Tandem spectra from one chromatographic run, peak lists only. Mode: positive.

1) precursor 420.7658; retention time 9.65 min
86.0969 (22), 101.0591 (12), 123.0490 (12), 123.0828 (13), 131.0669 (15), 137.0550 (13), 149.1069 (13), 166.9762 (12), 174.9910 (17), 184.0728 (30), 201.0505 (17), 205.0210 (12), 207.0004 (15), 210.9184 (12), 229.1270 (13), 237.9944 (19), 238.0555 (15), 239.0907 (13), 255.9864 (15), 269.0871 (14), 287.1966 (14), 295.1936 (20), 322.2139 (17), 334.1806 (26), 335.1687 (100), 336.1721 (43), 337.2154 (23), 352.8156 (12), 353.1801 (16), 354.1759 (13), 355.1913 (25), 357.2046 (13), 361.1724 (14), 399.2576 (13), 399.7915 (13), 419.2448 (15)

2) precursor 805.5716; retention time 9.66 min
85.1014 (2), 86.1008 (2), 125.0002 (4), 146.9819 (9), 184.0742 (100), 185.0763 (6), 239.2347 (2), 502.3170 (3), 603.5311 (4), 623.4984 (3), 625.5170 (7), 747.5018 (2), 749.4880 (2), 801.7070 (2), 805.5778 (5)

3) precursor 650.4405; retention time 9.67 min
81.0698 (7), 96.0588 (7), 122.0305 (6), 144.0706 (8), 157.0841 (7), 165.0880 (9), 184.0754 (73), 219.1002 (9), 220.9572 (6), 252.2707 (7), 264.2696 (11), 305.0767 (6), 335.1794 (6), 337.1037 (7), 358.9420 (8), 368.2616 (6), 370.2869 (8), 381.1574 (7), 381.2527 (6), 426.1711 (6), 465.9851 (8), 469.7629 (9), 481.7562 (8), 506.8376 (6), 507.3624 (6), 525.7850 (8), 544.4532 (9), 545.2535 (9), 561.2852 (7), 568.1964 (6), 572.2385 (6), 620.4165 (8), 648.1906 (8), 648.3261 (7), 648.4306 (15), 650.4371 (100)

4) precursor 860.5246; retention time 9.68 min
79.0540 (16), 85.0314 (15), 86.0948 (15), 95.0875 (22), 97.0988 (15), 137.1322 (17), 146.9816 (17), 155.0668 (20), 166.0630 (20), 181.0318 (16), 184.0718 (34), 238.0865 (19), 251.1327 (16), 255.1182 (17), 277.1380 (16), 278.0041 (17), 281.0559 (15), 283.0201 (43), 327.1864 (16), 337.2045 (21), 359.2634 (17), 502.3372 (32), 506.3712 (16), 527.2708 (17), 578.2680 (18), 599.5062 (41), 600.4918 (18), 603.3453 (15), 603.5329 (100), 604.5288 (15), 646.1178 (17), 813.5643 (18), 814.5590 (16), 857.5253 (22), 858.5167 (27), 860.5246 (54)

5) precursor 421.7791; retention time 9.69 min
81.0722 (40), 105.1114 (62), 112.9704 (47), 123.9552 (39), 126.9861 (62), 137.0655 (39), 155.0337 (61), 163.0157 (87), 166.9928 (39), 167.0270 (42), 186.0197 (46), 199.0113 (36), 201.0227 (33), 216.1503 (37), 237.0615 (37), 240.0351 (39), 241.0503 (33), 251.0721 (37), 267.0528 (38), 275.1260 (39), 310.2168 (56), 316.8691 (44), 335.1675 (100), 336.1700 (43), 337.1673 (39), 339.1745 (38), 339.2297 (39), 340.2266 (53), 343.1650 (73), 343.1911 (63), 361.2300 (37), 363.1844 (36), 378.7056 (54), 394.2290 (38), 404.9342 (41), 419.1741 (59)

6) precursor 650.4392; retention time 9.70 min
98.9831 (10), 115.0897 (7), 123.0794 (7), 149.1018 (9), 155.0661 (7), 183.0346 (11), 184.0728 (100), 184.1337 (7), 231.0180 (9), 233.1964 (7), 244.9518 (9), 265.2762 (8), 277.2262 (7), 303.1642 (8), 306.2892 (7), 307.9682 (7), 309.1365 (7), 345.0866 (9), 392.1558 (7), 393.0841 (12), 401.2060 (8), 427.8284 (8), 463.1664 (9), 479.2782 (10), 494.7280 (10), 503.1598 (7), 549.1195 (9), 553.4522 (7), 576.5233 (10), 579.4556 (8), 598.8325 (12), 617.2180 (8), 629.3018 (9), 630.6255 (8), 648.4238 (11), 650.4316 (92)

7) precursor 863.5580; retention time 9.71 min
81.0712 (24), 86.0954 (49), 97.1033 (19), 120.9671 (22), 162.9446 (35), 163.0134 (28), 184.0710 (58), 185.1343 (21), 207.0756 (21), 265.0044 (26), 283.0198 (20), 304.8132 (25), 313.2783 (20), 341.3036 (24), 349.1615 (19), 365.6510 (25), 502.2935 (19), 502.3275 (53), 506.3593 (39), 507.3624 (38), 520.2834 (21), 529.2111 (18), 531.1287 (18), 563.5645 (25), 603.5287 (100), 604.5273 (30), 622.2086 (24), 743.7226 (20), 806.5501 (22), 808.5964 (22), 809.5687 (25), 809.6052 (28), 815.0735 (21), 832.5048 (22), 860.5387 (34), 861.5302 (67)

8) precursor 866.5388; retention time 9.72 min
81.0719 (12), 125.0014 (18), 146.9813 (32), 150.0660 (12), 184.0760 (56), 211.0904 (15), 253.1117 (14), 255.0353 (13), 262.0518 (12), 263.0511 (14), 267.2702 (16), 295.1297 (13), 344.0638 (11), 412.2670 (23), 424.2497 (12), 502.3293 (25), 504.3497 (16), 506.3590 (15), 561.6906 (20), 590.3253 (23), 603.5329 (100), 604.5585 (30), 605.5450 (13), 608.4061 (14), 623.5397 (19), 625.5142 (21), 715.3466 (12), 749.5154 (12), 776.7177 (18), 804.0685 (15), 808.5839 (24), 809.5970 (15), 810.3164 (12), 824.5521 (25), 864.5214 (20), 866.5482 (29)

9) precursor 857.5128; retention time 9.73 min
81.0690 (14), 99.0509 (18), 109.1002 (13), 162.9503 (19), 184.0756 (100), 185.0735 (28), 197.0841 (12), 251.0823 (13), 252.9279 (13), 283.0195 (32), 284.9079 (16), 297.9061 (16), 305.9934 (18), 319.1859 (19), 333.1790 (15), 337.2855 (16), 344.2090 (13), 355.1646 (12), 412.7798 (15), 439.0468 (15), 443.2458 (24), 458.0484 (12), 494.8922 (13), 503.6101 (13), 506.3660 (12), 523.3130 (12), 543.6926 (15), 569.2440 (12), 576.5118 (20), 579.5403 (12), 599.4968 (38), 603.4094 (14), 648.5016 (12), 691.8315 (12), 748.6607 (19), 853.4407 (13)

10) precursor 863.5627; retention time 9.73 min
125.0029 (17), 144.0660 (17), 146.9857 (96), 162.9493 (52), 165.1606 (17), 179.9122 (19), 184.0717 (25), 185.0759 (18), 198.9579 (17), 199.0960 (22), 237.1112 (17), 263.2359 (17), 264.9768 (19), 298.0358 (19), 383.1628 (17), 421.1965 (17), 440.3020 (21), 443.2675 (24), 445.2787 (18), 502.3308 (38), 503.2932 (18), 506.3438 (33), 576.5167 (20), 600.5126 (26), 601.5178 (24), 603.5282 (89), 604.5401 (100), 611.7723 (19), 626.5274 (22), 790.3928 (18), 793.6711 (20), 803.2833 (17), 808.5859 (55), 814.5493 (19), 840.5091 (18), 860.5405 (62)

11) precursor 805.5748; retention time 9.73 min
81.0707 (2), 86.0962 (11), 123.1185 (3), 125.0002 (13), 146.9821 (24), 163.0192 (2), 166.0641 (4), 184.0738 (100), 185.0791 (6), 267.2666 (3), 478.3321 (2), 502.3205 (2), 603.5336 (6), 625.5052 (3), 626.5226 (3), 749.5030 (6), 791.5565 (2), 805.5805 (2)

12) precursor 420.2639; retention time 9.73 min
86.0955 (12), 107.0878 (16), 112.9919 (13), 124.0856 (13), 125.0015 (16), 142.9768 (20), 149.0244 (13), 155.1500 (13), 163.0164 (48), 167.0358 (12), 174.9581 (12), 183.9978 (20), 185.0171 (12), 197.1360 (16), 198.9694 (14), 199.0186 (15), 242.0524 (12), 269.0948 (13), 294.1281 (13), 299.2596 (15), 329.1394 (12), 333.1592 (15), 334.9963 (12), 335.1632 (100), 336.1757 (20), 337.1714 (21), 339.1928 (19), 347.3035 (13), 351.1961 (15), 353.1773 (12), 361.1799 (24), 385.1100 (16), 396.9970 (15), 399.2705 (15), 400.2610 (13), 418.3811 (16)

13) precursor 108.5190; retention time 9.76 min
77.9984 (37), 87.0079 (46), 95.0124 (60), 96.0103 (100), 98.0164 (48), 99.9496 (31), 100.0236 (19)

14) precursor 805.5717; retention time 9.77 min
86.0991 (5), 125.0006 (8), 146.9815 (18), 184.0740 (100), 185.0738 (7), 264.2424 (3), 506.3660 (3), 603.5448 (2), 625.5202 (8), 803.5428 (2), 805.5821 (3)

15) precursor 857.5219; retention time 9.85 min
86.0950 (20), 117.0719 (14), 125.0002 (17), 163.0116 (15), 166.0596 (23), 184.0741 (100), 254.0180 (13), 283.0179 (45), 289.0933 (12), 294.0152 (13), 296.8578 (13), 331.2073 (12), 337.1984 (11), 399.6974 (12), 399.7990 (20), 465.2451 (17), 492.3678 (13), 497.2396 (15), 502.3297 (20), 506.3683 (19), 575.4930 (20), 592.4261 (13), 597.4785 (16), 599.5172 (17), 603.5399 (35), 622.0382 (12), 745.5736 (16), 762.3465 (14), 765.4822 (19), 772.5770 (13), 784.6011 (15), 792.5717 (12), 810.5196 (12), 830.4998 (12), 854.5828 (14), 857.5196 (25)

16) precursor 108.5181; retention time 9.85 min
78.0006 (27), 82.9993 (14), 86.0087 (21), 87.0053 (100), 88.8634 (13), 90.9016 (6), 96.0077 (15), 96.8857 (5), 98.0126 (14), 107.0163 (6)

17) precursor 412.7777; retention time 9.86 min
86.0988 (6), 101.0645 (3), 125.0029 (12), 133.9745 (4), 135.9243 (3), 136.0514 (3), 163.0160 (9), 164.0195 (5), 220.0748 (3), 221.0826 (3), 231.1077 (3), 240.1249 (3), 240.9009 (3), 241.9867 (5), 309.1820 (6), 319.1935 (32), 320.1934 (9), 322.2226 (6), 323.2226 (5), 327.2051 (4), 337.2069 (100), 338.2079 (17), 339.2128 (13), 341.2445 (4), 343.1946 (3), 345.2079 (17), 348.2339 (3), 354.2920 (4), 355.2181 (14), 357.2278 (3), 359.2476 (3), 363.2104 (6), 369.1747 (4), 411.1001 (5), 411.2335 (4), 412.7752 (16)

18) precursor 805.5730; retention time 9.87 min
109.1037 (3), 124.9995 (3), 146.9841 (9), 163.0130 (3), 184.0744 (100), 185.0768 (7), 502.3221 (3), 503.3304 (2), 506.3658 (3), 603.5374 (4), 623.5080 (2), 625.5229 (3), 626.5182 (2), 627.5256 (3), 747.4951 (3), 749.5133 (5), 802.4461 (2), 802.6882 (2), 803.6059 (2), 805.5706 (6)

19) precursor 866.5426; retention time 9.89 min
105.0749 (9), 124.9991 (18), 146.9801 (39), 151.1464 (9), 166.0641 (10), 184.0745 (66), 219.9383 (11), 220.9852 (8), 228.8821 (8), 265.2730 (8), 271.9272 (9), 276.8927 (9), 288.8834 (9), 349.0309 (9), 419.8978 (17), 465.3558 (8), 498.2247 (10), 502.3231 (10), 537.2264 (14), 580.2666 (10), 594.1153 (9), 602.5105 (8), 603.5322 (100), 604.5412 (21), 605.5383 (8), 625.5175 (27), 629.0600 (8), 653.7631 (11), 747.5211 (10), 749.4913 (11), 750.5035 (16), 766.4740 (9), 808.5863 (37), 810.6223 (8), 864.4923 (13), 864.5230 (16)

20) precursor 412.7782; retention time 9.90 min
83.0241 (5), 86.1001 (8), 97.0991 (4), 108.0503 (4), 109.0995 (3), 121.0626 (4), 125.0926 (4), 175.0302 (4), 196.0835 (3), 203.1127 (3), 221.1371 (4), 229.1077 (4), 263.2400 (6), 293.0306 (4), 293.1884 (6), 295.1992 (4), 319.1943 (20), 320.2020 (10), 321.1960 (6), 322.6633 (4), 337.2030 (100), 338.2034 (12), 339.2178 (16), 340.2118 (6), 341.2308 (4), 342.2405 (5), 345.2045 (9), 347.1763 (3), 355.2187 (20), 357.2303 (5), 359.2639 (7), 364.2197 (3), 378.8876 (5), 386.2484 (3), 411.1675 (3), 412.7838 (15)

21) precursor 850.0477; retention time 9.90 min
124.9986 (6), 137.1289 (6), 143.9701 (6), 184.0733 (84), 198.0926 (6), 225.9279 (10), 227.9251 (15), 237.9415 (8), 247.9365 (12), 248.9052 (7), 291.9894 (6), 293.9886 (6), 299.9297 (6), 337.1146 (7), 391.9348 (10), 420.7598 (8), 428.1957 (9), 479.3445 (9), 502.3108 (11), 503.8020 (6), 543.9708 (9), 554.3305 (6), 563.2397 (7), 576.5122 (7), 662.8386 (8), 675.9843 (12), 680.6437 (6), 792.0627 (9), 805.5740 (13), 808.0043 (100), 809.0194 (31), 810.0015 (7), 835.0421 (7), 843.0209 (8), 848.5358 (6), 850.0406 (29)

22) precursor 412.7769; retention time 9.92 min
81.0711 (5), 85.1017 (4), 86.0959 (12), 135.0792 (4), 162.9482 (4), 163.0149 (22), 166.0631 (4), 172.9881 (6), 181.0279 (4), 184.0681 (8), 192.0733 (3), 219.1970 (4), 277.2105 (4), 281.1921 (5), 291.1841 (4), 300.6777 (4), 319.1927 (36), 320.1965 (6), 321.1871 (6), 321.2112 (4), 331.2179 (4), 337.1441 (4), 337.2046 (100), 338.1711 (4), 338.2031 (23), 338.2469 (6), 339.2260 (17), 341.2106 (3), 344.1982 (5), 345.2084 (5), 350.1254 (4), 355.2166 (19), 356.2185 (4), 359.2461 (7), 373.4286 (4), 412.7773 (17)

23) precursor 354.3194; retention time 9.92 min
75.0265 (21), 77.0069 (14), 93.0359 (12), 95.0167 (23), 99.0640 (28), 101.0305 (9), 101.0465 (11), 111.0639 (14), 113.0790 (20), 115.0369 (9), 117.0732 (25), 121.0699 (11), 125.1316 (9), 127.0952 (22), 131.0857 (8), 141.1094 (8), 151.1101 (12), 151.1552 (11), 163.1200 (9), 179.1060 (11), 191.0683 (11), 197.0773 (9), 225.1894 (12), 245.2310 (9), 253.9622 (9), 309.0962 (9), 310.3451 (11), 313.2912 (39), 314.2957 (9), 330.8291 (9), 331.3001 (100), 331.3407 (12), 332.3017 (8), 336.1554 (11), 349.3111 (42), 354.3237 (40)

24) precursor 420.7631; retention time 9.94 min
86.0966 (13), 95.0542 (16), 125.0018 (16), 137.9960 (13), 141.0438 (15), 150.9843 (14), 156.9944 (17), 157.0143 (15), 166.0603 (13), 168.0374 (13), 175.0432 (12), 183.0354 (13), 184.0242 (13), 184.0748 (13), 189.0102 (13), 199.0182 (12), 200.9908 (13), 211.0235 (15), 237.9940 (14), 313.2021 (21), 319.1964 (13), 331.1400 (18), 333.1497 (18), 333.1745 (14), 335.1681 (100), 336.1739 (13), 337.1683 (25), 338.1700 (18), 339.2192 (22), 353.1881 (29), 363.1886 (16), 370.1198 (18), 375.2069 (13), 399.9435 (13), 418.2986 (13), 419.2514 (18)

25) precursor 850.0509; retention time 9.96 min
86.0940 (6), 125.0035 (7), 166.0392 (6), 167.0566 (7), 181.0266 (6), 181.0837 (6), 183.0637 (6), 184.0726 (55), 185.0771 (19), 207.9194 (6), 225.9299 (6), 239.9902 (8), 246.9158 (9), 247.9315 (7), 248.9144 (8), 286.0067 (10), 299.9226 (8), 314.0093 (6), 322.9411 (6), 361.1962 (9), 427.2962 (7), 502.3257 (9), 529.3612 (6), 593.8608 (6), 606.5393 (8), 675.9882 (12), 706.7641 (7), 746.0449 (7), 803.9731 (6), 807.0095 (6), 807.9990 (100), 809.0116 (15), 809.9890 (8), 847.6456 (11), 848.4590 (7), 850.0583 (21)

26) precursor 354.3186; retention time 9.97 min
75.0287 (8), 77.0078 (22), 80.0225 (9), 85.0664 (10), 95.0890 (8), 99.0605 (13), 100.0668 (8), 101.0551 (6), 113.0846 (7), 114.0827 (7), 117.0761 (13), 127.0932 (13), 129.0814 (7), 130.0759 (9), 131.0890 (18), 136.0839 (8), 145.0999 (11), 147.0810 (10), 156.0547 (7), 171.0340 (8), 183.0649 (9), 229.9708 (9), 230.1379 (7), 247.2070 (7), 273.1006 (6), 290.0636 (9), 295.2838 (9), 296.8699 (9), 311.9561 (6), 313.2999 (21), 314.2912 (18), 319.9379 (6), 331.3021 (100), 331.3511 (8), 332.3068 (20), 354.3189 (55)

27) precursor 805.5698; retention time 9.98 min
86.0983 (5), 104.1076 (2), 125.0006 (5), 146.9822 (19), 147.9896 (2), 184.0744 (100), 185.0763 (3), 479.3548 (2), 506.3611 (4), 601.5262 (3), 603.5388 (7), 625.5172 (5), 749.4986 (2), 801.6961 (5), 803.6931 (2), 805.5751 (4)

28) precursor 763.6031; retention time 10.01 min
86.0966 (3), 125.0003 (8), 184.0739 (100), 185.0778 (10), 186.0802 (2), 759.5740 (3), 760.5826 (15), 761.5872 (8)

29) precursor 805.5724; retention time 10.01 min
86.0976 (7), 125.0007 (4), 146.9830 (15), 184.0743 (100), 185.0764 (10), 506.3534 (2), 603.5363 (5), 604.5403 (2), 623.5051 (2), 625.5198 (6), 626.5229 (3), 801.6771 (4), 802.6694 (2), 805.5698 (4)

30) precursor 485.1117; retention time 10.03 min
95.0188 (4), 109.0657 (5), 141.0497 (6), 142.9996 (5), 184.0716 (6), 190.1004 (4), 197.0823 (8), 209.0764 (4), 210.9389 (5), 211.0060 (3), 223.0544 (5), 228.9400 (4), 252.9468 (4), 260.1467 (4), 265.1324 (4), 283.1854 (6), 312.1461 (3), 336.6737 (6), 337.2119 (4), 348.1369 (4), 357.1048 (5), 372.0987 (3), 399.3895 (4), 414.8785 (3), 420.9683 (4), 421.7942 (5), 427.8868 (5), 433.1174 (4), 439.7827 (4), 441.2899 (4), 445.8315 (7), 462.7321 (6), 467.3009 (4), 482.2386 (5), 483.2213 (4), 485.1111 (100)

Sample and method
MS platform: maXis 4G
Run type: blank
Study: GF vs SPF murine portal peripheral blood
